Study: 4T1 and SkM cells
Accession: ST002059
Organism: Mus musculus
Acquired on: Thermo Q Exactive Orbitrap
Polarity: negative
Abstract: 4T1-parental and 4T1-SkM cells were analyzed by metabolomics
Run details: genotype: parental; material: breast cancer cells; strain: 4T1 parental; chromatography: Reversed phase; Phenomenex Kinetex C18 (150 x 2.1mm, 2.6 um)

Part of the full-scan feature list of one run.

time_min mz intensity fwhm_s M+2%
1.82 267.160 1.7e4 3 -
1.82 503.108 1.6e4 5 -
1.82 545.205 1.5e4 2 -
1.82 327.093 1.1e4 6 -
1.82 273.171 7.7e3 3 -
1.82 146.024 1.1e5 4 -
1.82 302.073 7.2e4 6 -
1.82 143.070 5.6e4 52 -
1.82 300.218 2.8e4 1 -
1.82 278.051 2.5e4 4 -
1.82 367.086 2.5e4 3 -
1.82 289.084 1.6e4 5 -
1.82 171.019 1.5e4 9 -
1.82 142.050 1.3e4 55 -
1.82 351.052 7.5e3 2 -
1.83 352.216 7.2e4 1 -
1.83 276.054 6.6e4 5 -
1.83 310.164 6.0e4 1 -
1.83 307.065 5.9e4 6 -
1.83 155.001 5.5e4 59 -
1.83 297.065 4.2e4 7 -
1.83 295.138 2.7e4 2 -
1.83 162.019 2.3e4 4 -
1.83 104.952 2.3e4 19 -
1.83 311.151 2.1e4 2 -
1.83 487.149 2.1e4 2 -
1.83 152.967 1.9e4 6 -
1.83 225.149 1.8e4 2 -
1.83 347.046 1.8e4 8 -
1.83 337.055 1.7e4 2 -
1.83 113.059 1.5e4 5 -
1.83 521.118 1.5e4 2 -
1.83 141.055 1.3e4 47 -
1.83 162.055 1.3e4 48 -
1.83 423.027 1.2e4 4 -
1.83 341.179 1.2e4 2 -
1.83 127.014 1.1e4 3 -
1.83 305.161 1.1e4 5 -
1.83 265.093 7.9e3 2 -
1.83 125.023 5.7e3 4 -
1.84 234.045 9.7e4 2 -
1.84 123.901 7.4e4 10 -
1.84 201.113 7.1e4 2 -
1.84 283.138 6.0e4 2 -
1.84 148.905 4.9e4 3 -
1.84 128.958 4.2e4 12 -
1.84 353.070 4.0e4 7 -
1.84 133.011 2.8e4 2 -
1.84 422.313 2.5e4 3 -
1.84 94.996 2.5e4 2 -
1.84 163.075 2.3e4 3 -
1.84 269.176 2.0e4 5 -
1.84 183.175 1.6e4 6 -
1.84 211.134 1.5e4 10 -
1.84 335.021 1.3e4 6 -
1.84 102.018 1.1e4 7 -
1.84 263.132 1.1e4 10 -
1.84 147.945 7.3e3 10 -
1.84 209.118 7.2e3 3 -
1.84 105.018 4.8e4 5 -
1.84 130.086 4.7e4 14 -
1.84 329.234 2.3e4 2 -
1.84 311.080 2.3e4 3 -
1.84 125.899 2.2e4 4 -
1.84 91.029 2.1e4 2 -
1.84 157.011 1.6e4 9 -
1.84 144.066 1.0e4 11 -
1.84 136.015 1.0e4 2 -
1.84 139.075 1.0e4 4 -
1.84 341.124 8.2e3 2 -
1.84 375.042 7.6e3 5 -
1.84 73.039 7.0e3 4 -
1.85 290.197 5.3e4 1 -
1.85 241.039 3.2e4 3 -
1.85 250.116 2.4e4 7 -
1.85 194.905 2.3e4 10 -
1.85 197.118 1.9e4 7 -
1.85 131.034 1.2e4 11 -
1.85 112.039 1.2e4 7 -
1.85 200.137 9.7e3 7 -
1.85 88.003 9.3e3 10 -
1.85 349.073 8.6e3 9 -
1.85 554.346 8.1e3 7 -
1.86 211.046 8.7e4 2 -
1.86 225.062 7.3e4 2 -
1.86 309.153 4.7e4 2 -
1.86 419.247 1.8e4 10 -
1.86 136.050 1.2e4 6 -
1.86 325.165 1.1e4 3 -
1.86 88.011 9.5e3 4 -
1.86 252.116 8.1e3 3 -
1.86 120.037 7.8e3 8 -
1.86 177.091 8.7e4 1 -
1.86 205.107 6.9e4 7 -
1.86 182.988 4.8e4 4 -
1.86 365.140 4.5e4 2 -
1.86 261.026 3.4e4 6 -
1.86 333.208 2.9e4 2 -
1.86 241.181 2.6e4 4 -
1.86 132.056 2.4e4 2 -
1.86 134.024 2.1e4 2 -
1.86 228.994 1.8e4 2 -
1.86 435.241 1.5e4 11 -
1.86 99.924 1.2e4 13 -
1.86 213.186 1.0e4 23 -
1.86 248.960 9.2e3 3 -
1.86 361.062 9.1e3 4 -
1.86 311.117 8.8e3 2 -
1.86 268.086 6.4e3 6 -
1.87 223.028 3.6e4 3 -
1.87 204.110 1.8e4 7 -
1.87 270.208 1.3e4 3 -
1.87 197.190 1.1e4 6 -
1.88 275.169 2.7e4 4 -
1.88 291.145 1.9e4 4 -
1.88 125.899 1.8e4 5 -
1.88 238.097 1.5e4 8 -
1.88 251.113 8.4e4 7 -
1.88 353.233 8.0e4 2 -
1.88 359.066 7.5e4 9 -
1.88 114.933 7.0e4 21 -
1.88 305.033 5.0e4 6 -
1.88 323.169 3.8e4 2 -
1.88 114.935 3.4e4 11 -
1.88 385.150 2.2e4 3 -
1.88 91.029 2.2e4 2 -
1.88 313.114 1.8e4 10 -
1.88 256.236 1.1e4 15 -
1.88 529.278 1.1e4 6 -
1.88 167.836 1.1e4 3 -
1.88 298.119 9.8e3 3 -
1.88 289.184 8.7e3 5 -
1.88 171.047 8.4e3 7 -
1.88 163.039 7.9e3 2 -
1.88 110.023 7.8e3 3 -
1.88 183.077 7.6e3 2 -
1.88 89.940 7.4e3 5 -
1.88 262.976 4.9e3 3 -
1.89 297.120 9.7e4 8 -
1.89 140.985 9.7e4 11 -
1.89 379.156 8.2e4 2 -
1.89 279.164 8.0e4 2 -
1.89 148.906 5.8e4 7 -
1.89 155.070 3.1e4 6 -
1.89 183.010 3.0e4 4 -
1.89 284.104 2.8e4 7 -
1.89 273.075 2.6e4 8 -
1.89 449.129 2.6e4 5 -
1.89 540.331 2.6e4 5 -
1.89 349.204 2.4e4 9 -
1.89 257.176 2.4e4 2 -
1.89 141.091 2.1e4 4 -
1.89 329.197 2.1e4 2 -
1.89 255.196 1.3e4 8 -
1.89 304.036 1.3e4 7 -
1.89 471.260 1.2e4 2 -
1.89 334.260 1.0e4 9 -
1.89 371.226 9.8e3 11 -
1.89 169.833 9.1e3 5 -
1.89 568.362 8.5e3 7 -
1.89 305.179 8.5e3 10 -
1.89 184.937 7.4e3 7 -
1.89 127.014 5.4e3 2 -
1.90 151.039 6.9e4 3 -
1.90 337.185 2.2e4 3 -
1.90 215.129 9.3e3 2 -
1.90 299.116 7.6e3 5 -
1.90 213.149 9.3e4 2 -
1.90 277.146 1.4e4 7 -
1.90 359.102 1.4e4 9 -
1.90 276.182 1.4e4 3 -
1.90 162.099 1.1e4 8 -
1.90 152.977 6.9e3 6 -
1.90 327.218 6.5e3 8 -
1.91 353.199 9.8e4 3 -
1.91 421.227 5.6e4 2 -
1.91 393.172 4.7e4 2 -
1.91 156.066 4.4e4 3 -
1.91 257.212 6.3e3 10 -
1.92 135.894 8.5e4 12 -
1.92 223.125 7.0e4 10 -
1.92 283.192 6.3e4 3 -
1.92 169.086 6.1e4 2 -
1.92 125.096 2.8e4 2 -
1.92 168.029 2.3e4 2 -
1.92 285.100 2.2e4 4 -
1.92 323.190 1.8e4 1 -
1.92 158.081 1.4e4 11 -
1.92 377.234 1.1e4 2 -
1.92 329.233 1.1e4 5 -
1.92 275.072 9.8e3 6 -
1.92 298.122 8.7e3 6 -
1.92 138.889 8.2e3 9 -
1.92 287.223 6.8e3 2 -
1.93 269.212 2.7e4 2 -
1.93 303.200 2.0e4 3 -
1.93 139.937 1.4e4 7 -
1.93 271.228 8.6e3 9 -
1.93 163.096 8.3e3 9 -
1.93 367.197 7.1e3 6 -
1.93 306.229 6.3e3 4 -
1.93 497.168 6.3e3 11 -
1.93 239.129 5.2e3 5 -
1.93 299.259 5.1e3 8 -
1.93 599.321 7.9e4 2 -
1.93 215.165 7.5e4 3 -
1.93 307.195 3.5e4 2 -
1.93 407.188 2.7e4 2 -
1.93 162.967 6.3e3 8 -
1.94 566.347 1.5e4 3 -
1.94 417.232 1.1e4 10 -
1.94 291.163 1.0e4 11 -
1.94 859.690 8.0e3 7 -
1.94 353.182 7.2e3 8 -
1.94 336.239 4.8e3 4 -
1.94 387.257 4.8e3 10 -
1.94 775.597 4.7e3 6 -
1.95 295.086 8.6e4 11 -
1.95 389.275 7.7e4 17 -
1.95 818.593 6.9e4 7 14
1.95 417.211 5.6e4 2 -
1.95 257.176 5.1e4 2 -
1.95 778.561 4.5e4 6 -
1.95 379.249 4.3e4 2 -
1.95 832.608 4.1e4 6 -
1.95 391.289 4.1e4 26 -
1.95 830.593 4.0e4 7 -
1.95 132.899 3.8e4 12 -
1.95 403.252 3.8e4 11 -
1.95 421.263 3.8e4 9 -
1.95 381.232 3.8e4 1 -
1.95 383.175 3.2e4 12 -
1.95 844.608 3.0e4 5 -
1.95 419.284 2.6e4 13 -
1.95 268.192 2.4e4 5 -
1.95 92.927 2.2e4 8 -
1.95 475.198 2.1e4 3 -
1.95 311.118 1.8e4 8 -
1.95 407.284 1.6e4 16 -
1.95 343.107 1.6e4 10 -
1.95 846.622 1.6e4 7 -
1.95 322.224 1.5e4 3 -
1.95 353.216 1.5e4 2 -
1.95 359.263 1.4e4 13 -
1.95 105.959 1.4e4 11 -
1.95 788.545 1.1e4 7 -
1.95 253.217 1.1e4 15 -
1.95 427.201 9.8e3 7 -
1.95 153.091 9.5e3 4 -
1.95 219.087 9.5e3 12 -
1.95 794.548 9.5e3 9 -
1.95 347.094 9.0e3 8 -
1.95 325.166 8.8e3 2 -
1.95 355.089 8.7e3 8 -
1.95 580.361 8.4e3 4 -
1.95 810.529 7.5e3 5 -
1.95 842.591 7.5e3 5 -
1.95 422.150 7.5e3 9 -
1.95 417.090 7.2e3 5 -
1.95 333.210 7.1e3 7 -
1.95 219.175 7.0e3 8 -
1.95 507.157 6.7e3 7 -
1.95 365.183 6.7e3 5 -
1.95 816.576 6.4e3 5 -
1.95 378.303 6.3e3 6 -
1.95 319.195 6.1e3 10 -
1.95 158.900 5.1e3 4 -
1.96 411.170 9.3e4 17 -
1.96 299.198 6.6e4 1 -
1.96 405.268 5.4e4 10 -
1.96 157.900 4.8e4 9 -
1.96 329.288 4.6e4 7 -
1.96 366.166 4.2e4 12 -
1.96 371.138 2.7e4 13 -
1.96 272.187 2.2e4 1 -
1.96 489.147 2.2e4 11 -
1.96 180.033 2.1e4 13 -
1.96 792.576 2.0e4 7 -
1.96 524.300 1.8e4 3 -
1.96 489.213 1.6e4 2 -
1.96 281.125 1.5e4 10 -
1.96 285.207 1.3e4 7 -
1.96 857.675 1.3e4 6 -
1.96 243.196 1.3e4 8 -
1.96 296.085 1.3e4 10 -
1.96 371.084 1.2e4 8 -
1.96 435.279 1.2e4 12 -
1.96 531.248 1.1e4 14 -
1.96 125.899 1.1e4 2 -
1.96 341.091 1.1e4 10 -
1.96 444.198 1.1e4 12 -
1.96 856.607 1.0e4 6 -
1.96 790.596 9.8e3 6 -
1.96 129.975 9.6e3 13 -
1.96 332.174 9.5e3 3 -
1.96 377.273 9.2e3 8 -
1.96 858.622 9.2e3 4 -
1.96 381.196 8.1e3 8 -
1.96 297.207 6.5e3 4 -
1.96 788.581 6.4e3 8 -
1.96 254.176 6.1e3 4 -
1.96 133.991 6.0e3 10 -
1.96 149.994 5.6e3 5 -
1.96 418.271 5.1e3 11 -
1.96 343.213 5.7e4 2 -
1.96 309.171 3.3e4 2 -
1.96 235.170 3.0e4 3 -
1.96 367.160 2.1e4 11 -
1.96 235.134 1.8e4 1 -
1.96 285.171 1.3e4 2 -
1.96 482.254 1.1e4 2 -
1.96 343.268 9.7e3 13 -
1.96 297.083 9.3e3 10 -
1.96 130.956 7.0e3 9 -
1.96 136.051 5.5e3 3 -
1.97 267.109 3.3e4 9 -
1.97 357.247 1.8e4 14 -
1.97 446.171 1.7e4 12 -
1.97 94.924 1.3e4 14 -
1.97 521.258 7.9e3 9 -
1.97 872.563 5.5e3 4 -
1.97 347.226 4.4e3 9 -
1.98 421.148 2.7e4 9 -
1.98 227.201 1.9e4 28 -
1.98 297.244 9.5e3 4 -
1.98 413.166 7.7e3 15 -
1.98 287.223 5.5e3 2 -
1.99 443.196 4.0e4 12 -
1.99 378.285 1.7e4 4 -
1.99 958.517 9.3e3 4 -
1.99 279.091 7.7e3 8 -
1.99 201.906 6.7e3 8 -
1.99 125.899 6.0e3 4 -
1.99 311.223 5.1e3 13 -
1.99 345.228 3.8e3 4 -
2.00 229.181 3.2e4 4 -
2.00 215.051 2.1e4 2 -
2.00 306.201 2.0e4 9 -
2.00 174.886 1.5e4 8 -
2.00 119.946 8.9e3 9 -
2.00 339.236 8.6e3 7 -
2.00 377.255 4.7e3 7 -
2.00 497.129 4.6e3 5 -
2.00 178.880 4.6e3 7 -
2.00 207.012 3.8e3 4 -
2.00 282.208 7.1e4 5 -
2.00 419.152 6.7e4 14 -
2.00 216.853 2.5e4 11 -
2.00 166.050 2.4e4 3 -
2.00 155.107 2.0e4 6 -
2.00 191.107 1.5e4 2 -
2.00 161.913 9.8e3 11 -
2.00 229.144 7.3e3 3 -
2.00 256.846 6.4e3 5 -
2.00 281.176 4.4e3 4 -
2.00 176.883 4.4e3 4 -
2.00 251.165 4.0e3 5 -
2.00 431.246 3.6e3 3 -
2.00 239.165 3.3e3 2 -
2.01 465.305 6.2e4 2 -
2.01 237.149 4.6e4 2 -
2.01 293.176 4.4e4 3 -
2.01 271.192 2.1e4 3 -
2.01 417.268 1.5e4 15 -
2.01 503.163 1.2e4 12 -
2.01 473.181 7.2e3 3 -
2.01 361.241 6.9e3 6 -
2.01 217.854 5.8e3 6 -
2.01 479.118 5.1e3 14 -
2.01 161.935 3.2e3 4 -
2.02 223.028 8.4e4 3 -
2.02 405.045 3.5e4 2 -
2.02 286.203 3.4e4 2 -
2.02 304.213 1.6e4 3 -
2.02 299.186 1.4e4 3 -
2.02 193.086 1.0e4 3 -
2.02 167.107 9.6e3 3 -
2.02 357.229 5.2e3 2 -
2.03 445.187 3.3e4 2 -
2.03 285.065 1.7e4 2 -
2.03 432.176 9.6e3 3 -
2.03 315.254 4.5e3 2 -
2.03 391.270 4.0e3 13 -
2.03 392.292 3.5e3 3 -
2.04 309.041 3.9e4 2 -
2.04 387.035 1.0e4 2 -
2.04 295.155 8.6e3 2 -
2.04 284.195 8.3e3 2 -
2.05 395.240 9.0e3 11 -
2.05 489.213 2.1e4 3 -
2.05 195.139 1.7e4 1 -
2.05 635.251 1.0e4 2 -
2.05 421.300 1.0e4 23 -
2.05 265.181 7.7e3 3 -
2.05 411.234 5.9e3 9 -
2.05 392.320 5.2e3 3 -
2.05 110.974 3.8e3 4 -
2.05 789.497 3.6e3 3 -
2.05 405.249 3.4e3 7 -
2.05 360.266 2.9e3 3 -
